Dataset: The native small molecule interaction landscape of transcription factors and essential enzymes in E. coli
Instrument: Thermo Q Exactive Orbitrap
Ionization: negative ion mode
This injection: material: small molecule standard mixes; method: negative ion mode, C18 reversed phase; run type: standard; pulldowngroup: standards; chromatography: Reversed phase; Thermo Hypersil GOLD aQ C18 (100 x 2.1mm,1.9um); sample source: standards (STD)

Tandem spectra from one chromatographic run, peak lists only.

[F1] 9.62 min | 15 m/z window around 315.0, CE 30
57.0332 | 109 / 87.0073 | 96 / 99.0435 | 119 / 112.9843 | 519 / 146.9599 | 325 / 174.9550 | 276 / 183.0111 | 637 / 194.9812 | 72 / 311.1685 | 1000 / 312.1719 | 150

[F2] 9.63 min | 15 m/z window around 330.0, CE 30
57.0331 | 87 / 68.9943 | 675 / 87.0075 | 107 / 166.9925 | 379 / 183.0109 | 632 / 184.0166 | 76 / 255.2315 | 59 / 325.1837 | 1000 / 326.1873 | 200 / 327.1817 | 60

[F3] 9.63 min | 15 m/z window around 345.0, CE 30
57.0331 | 214 / 87.0075 | 215 / 97.0645 | 132 / 130.9820 | 260 / 132.9803 | 161 / 183.0111 | 796 / 283.2652 | 218 / 339.1999 | 1000 / 339.2898 | 149 / 340.2022 | 233

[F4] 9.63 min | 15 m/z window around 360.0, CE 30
57.0332 | 318 / 87.0072 | 330 / 130.9822 | 871 / 132.9803 | 463 / 146.9599 | 842 / 158.9773 | 1000 / 160.9752 | 459 / 174.9557 | 209 / 194.9809 | 501 / 222.9760 | 272

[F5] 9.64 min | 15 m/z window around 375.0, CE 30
57.0333 | 165 / 87.0072 | 130 / 102.9554 | 149 / 112.9841 | 128 / 146.9599 | 896 / 174.9550 | 1000 / 194.9810 | 127 / 208.9968 | 178 / 236.9919 | 119 / 311.1688 | 220

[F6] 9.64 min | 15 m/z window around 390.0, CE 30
57.0331 | 506 / 83.0487 | 227 / 87.0072 | 496 / 97.0645 | 302 / 112.9843 | 1000 / 113.0595 | 272 / 130.9820 | 166 / 181.0002 | 194 / 208.9970 | 256 / 325.1848 | 561

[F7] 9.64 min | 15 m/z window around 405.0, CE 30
57.0331 | 1000 / 59.0125 | 374 / 73.0279 | 436 / 87.0073 | 880 / 113.0595 | 493 / 130.9823 | 813 / 132.9788 | 387 / 146.9596 | 457 / 158.9776 | 607 / 339.1989 | 772

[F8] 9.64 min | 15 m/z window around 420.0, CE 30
57.0332 | 508 / 87.0074 | 642 / 97.0647 | 329 / 112.9843 | 357 / 130.9824 | 496 / 146.9601 | 812 / 174.9551 | 1000 / 180.9650 | 303 / 194.9806 | 746 / 222.9763 | 351

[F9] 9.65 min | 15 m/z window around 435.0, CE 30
57.0332 | 480 / 87.0074 | 328 / 97.0646 | 277 / 102.9553 | 256 / 112.9842 | 505 / 146.9600 | 1000 / 164.9260 | 312 / 174.9550 | 882 / 208.9966 | 395 / 236.9919 | 267

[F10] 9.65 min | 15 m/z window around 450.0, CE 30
57.0332 | 376 / 59.0124 | 167 / 83.0489 | 168 / 87.0073 | 332 / 97.0645 | 261 / 112.9844 | 1000 / 146.9599 | 628 / 174.9549 | 878 / 194.9806 | 213 / 338.9548 | 130

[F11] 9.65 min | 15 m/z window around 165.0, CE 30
68.9943 | 1000 / 102.9873 | 168 / 103.9880 | 25 / 104.9849 | 35 / 130.9823 | 214 / 131.9832 | 33 / 132.9798 | 39

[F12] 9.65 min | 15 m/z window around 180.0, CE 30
108.9949 | 43 / 112.9843 | 89 / 118.9649 | 546 / 133.0281 | 53 / 146.9599 | 1000 / 147.9633 | 29 / 154.9460 | 36 / 168.9618 | 125 / 174.9551 | 66 / 177.0182 | 205

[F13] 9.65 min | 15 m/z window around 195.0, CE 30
61.9869 | 272 / 108.9948 | 201 / 115.9194 | 189 / 123.0107 | 234 / 152.9670 | 368 / 154.9461 | 240 / 155.1063 | 206 / 166.9828 | 273 / 168.9619 | 1000 / 182.9777 | 253

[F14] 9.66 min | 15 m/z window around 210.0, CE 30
57.0332 | 77 / 144.0078 | 181 / 168.9619 | 705 / 169.9613 | 76 / 182.9776 | 1000 / 183.9771 | 149 / 184.9733 | 106 / 196.9933 | 145 / 197.9909 | 255 / 200.9883 | 105

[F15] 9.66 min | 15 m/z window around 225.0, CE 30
102.9874 | 48 / 130.9823 | 182 / 132.9798 | 51 / 152.9669 | 189 / 158.9773 | 103 / 166.9827 | 195 / 194.9804 | 52 / 196.9933 | 1000 / 197.9937 | 118 / 198.9895 | 71

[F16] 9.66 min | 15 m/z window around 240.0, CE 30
57.0332 | 102 / 87.0073 | 197 / 102.9554 | 215 / 118.9650 | 187 / 132.9798 | 104 / 146.9600 | 1000 / 150.9906 | 180 / 174.9550 | 684 / 181.0013 | 196 / 208.9967 | 321

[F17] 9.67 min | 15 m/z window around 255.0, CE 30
57.0331 | 35 / 59.0123 | 29 / 87.0076 | 44 / 97.0642 | 24 / 112.9843 | 108 / 130.9821 | 29 / 255.1968 | 47 / 255.2325 | 1000

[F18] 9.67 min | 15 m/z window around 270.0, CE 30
59.0125 | 264 / 87.0073 | 327 / 96.9586 | 1000 / 102.9873 | 256 / 130.9824 | 713 / 134.0359 | 400 / 158.9772 | 319 / 265.1469 | 555 / 269.0451 | 901 / 269.2473 | 231

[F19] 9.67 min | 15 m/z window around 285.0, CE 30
130.9824 | 100 / 132.9797 | 66 / 146.9600 | 153 / 174.9551 | 107 / 194.9804 | 80 / 224.9835 | 74 / 252.9784 | 113 / 283.2639 | 1000 / 284.2669 | 224 / 285.0404 | 84

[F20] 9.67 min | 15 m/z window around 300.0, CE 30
102.9554 | 571 / 112.9843 | 240 / 130.9823 | 441 / 132.9800 | 267 / 146.9599 | 1000 / 174.9550 | 515 / 183.0112 | 351 / 208.9963 | 243 / 297.1520 | 663 / 297.2434 | 350

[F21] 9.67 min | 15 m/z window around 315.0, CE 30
57.0332 | 95 / 87.0073 | 112 / 99.0438 | 96 / 112.9843 | 494 / 146.9600 | 374 / 174.9551 | 278 / 183.0111 | 610 / 311.1683 | 1000 / 312.1714 | 233 / 313.1666 | 67

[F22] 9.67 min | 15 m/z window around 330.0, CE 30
57.0332 | 100 / 59.0122 | 59 / 68.9943 | 636 / 87.0073 | 107 / 166.9924 | 425 / 183.0110 | 710 / 184.0168 | 97 / 325.1839 | 1000 / 326.1874 | 210 / 327.1833 | 70

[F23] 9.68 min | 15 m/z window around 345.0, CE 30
57.0332 | 209 / 87.0076 | 206 / 102.9872 | 167 / 130.9819 | 241 / 146.9603 | 154 / 183.0110 | 845 / 283.2641 | 143 / 339.1996 | 1000 / 339.2874 | 183 / 340.2030 | 285

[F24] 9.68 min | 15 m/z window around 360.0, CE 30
57.0332 | 308 / 87.0076 | 218 / 130.9824 | 1000 / 132.9801 | 398 / 146.9598 | 745 / 158.9773 | 819 / 160.9754 | 421 / 174.9558 | 207 / 194.9809 | 494 / 222.9762 | 306

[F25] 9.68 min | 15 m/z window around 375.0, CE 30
57.0332 | 137 / 87.0072 | 147 / 102.9553 | 167 / 112.9841 | 118 / 146.9600 | 876 / 174.9550 | 1000 / 194.9811 | 110 / 208.9974 | 147 / 236.9923 | 102 / 311.1699 | 166

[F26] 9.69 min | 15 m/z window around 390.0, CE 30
57.0332 | 586 / 59.0125 | 350 / 83.0488 | 295 / 87.0075 | 527 / 97.0646 | 376 / 112.9843 | 1000 / 113.0594 | 277 / 183.0115 | 316 / 208.9965 | 396 / 325.1839 | 788

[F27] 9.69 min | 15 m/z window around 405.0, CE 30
57.0333 | 1000 / 59.0123 | 540 / 83.0486 | 391 / 87.0075 | 942 / 97.0647 | 426 / 130.9821 | 865 / 132.9790 | 302 / 146.9600 | 373 / 158.9773 | 563 / 339.2000 | 445

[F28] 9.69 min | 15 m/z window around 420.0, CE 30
57.0331 | 476 / 87.0072 | 513 / 97.0646 | 354 / 130.9826 | 411 / 132.9805 | 316 / 146.9597 | 1000 / 158.9780 | 239 / 174.9549 | 873 / 194.9809 | 678 / 222.9759 | 430

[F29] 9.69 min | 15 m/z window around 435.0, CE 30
57.0331 | 244 / 87.0072 | 254 / 97.0643 | 236 / 102.9554 | 218 / 112.9842 | 412 / 146.9599 | 1000 / 164.9259 | 325 / 174.9550 | 893 / 208.9970 | 386 / 236.9915 | 202

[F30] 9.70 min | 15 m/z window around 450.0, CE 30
57.0332 | 436 / 59.0123 | 248 / 61.9869 | 206 / 73.0279 | 186 / 87.0072 | 359 / 97.0645 | 278 / 112.9844 | 1000 / 146.9599 | 801 / 174.9548 | 983 / 194.9810 | 246
